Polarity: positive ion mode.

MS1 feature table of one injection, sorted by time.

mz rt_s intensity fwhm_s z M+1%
660.638 978 7.3e1 11 - -
504.446 978 7.3e1 7 - -
433.345 978 6.4e1 5 - -
581.472 978 4.8e1 6 - -
352.304 978 4.2e1 3 - -
612.161 978 3.8e1 4 - -
322.297 978 3.5e1 5 - -
565.539 979 1.2e2 4 - -
467.425 979 7.8e1 12 - -
544.476 979 7.7e1 3 - -
367.308 979 7.1e1 11 - -
611.171 979 6.8e1 3 - -
412.382 979 5.4e1 7 - -
658.631 979 5.3e1 4 - -
407.340 979 5.3e1 6 - -
537.503 979 1.1e2 3 - -
539.523 979 1.0e2 19 - -
577.528 979 1.0e2 4 - -
449.381 979 8.4e1 4 - -
540.442 979 6.6e1 3 - -
446.346 979 6.5e1 7 - -
700.560 979 5.7e1 3 - -
678.678 979 5.1e1 6 - -
407.334 979 5.1e1 4 - -
385.291 979 4.5e1 4 - -
384.357 979 3.9e1 9 - -
491.407 980 1.2e2 7 - -
563.529 980 9.4e1 5 - -
630.581 980 8.9e1 3 - -
477.412 980 8.0e1 6 - -
437.381 980 7.6e1 4 - -
674.639 980 6.5e1 3 - -
429.322 980 6.0e1 4 - -
103.957 980 5.5e1 31 - -
1013.683 980 3.7e1 6 - -
508.475 980 1.1e2 6 - -
645.241 980 8.8e1 4 - -
408.357 980 8.3e1 6 - -
969.676 980 7.5e1 7 - -
448.377 980 7.2e1 4 - -
663.213 980 6.7e1 4 - -
671.594 980 5.3e1 7 - -
602.552 981 1.2e2 6 - -
964.715 981 9.8e1 6 1 60
582.589 981 9.3e1 6 - -
382.344 981 4.7e1 3 - -
392.314 981 4.3e1 3 - -
143.962 981 4.3e1 13 - -
978.723 981 4.1e1 3 - -
527.543 981 3.6e1 5 - -
623.285 981 1.3e2 6 - -
335.278 981 1.2e2 52 - -
671.271 981 1.1e2 5 - -
540.547 981 9.4e1 8 - -
621.271 981 7.8e1 5 - -
512.511 981 7.6e1 5 - -
544.472 981 7.5e1 6 - -
627.525 981 6.1e1 3 - -
790.588 981 5.1e1 11 - -
349.290 981 4.9e1 16 - -
623.292 982 1.3e2 4 - -
622.280 982 1.0e2 5 - -
673.286 982 9.4e1 3 1 43
567.560 982 9.1e1 13 - -
461.371 982 9.0e1 4 - -
638.273 982 8.5e1 3 - -
921.690 982 7.8e1 5 - -
530.455 982 7.7e1 4 - -
970.661 982 6.2e1 3 - -
533.362 982 5.6e1 16 - -
654.590 982 5.4e1 4 - -
687.248 982 5.0e1 5 - -
569.573 982 5.0e1 4 - -
409.359 982 4.9e1 8 - -
363.288 982 4.8e1 4 - -
654.270 982 4.6e1 5 - -
523.492 982 1.1e2 8 - -
615.490 982 9.7e1 5 - -
421.351 982 7.7e1 7 - -
184.987 982 7.6e1 17 - -
676.662 982 7.5e1 7 - -
572.440 983 1.2e2 4 - -
588.536 983 1.2e2 3 - -
602.562 983 1.1e2 5 - -
551.530 983 1.1e2 5 - -
380.323 983 9.9e1 3 - -
632.600 983 9.9e1 10 - -
478.425 983 9.4e1 25 - -
545.472 983 8.9e1 5 - -
577.541 983 8.6e1 3 - -
703.553 983 7.8e1 3 - -
489.336 983 6.9e1 9 - -
419.334 983 5.5e1 6 - -
934.716 983 5.4e1 4 - -
554.449 983 5.0e1 4 - -
556.572 983 4.3e1 5 - -
715.587 983 4.3e1 5 - -
688.526 983 4.2e1 4 - -
470.367 983 4.0e1 3 - -
508.481 984 1.2e2 10 - -
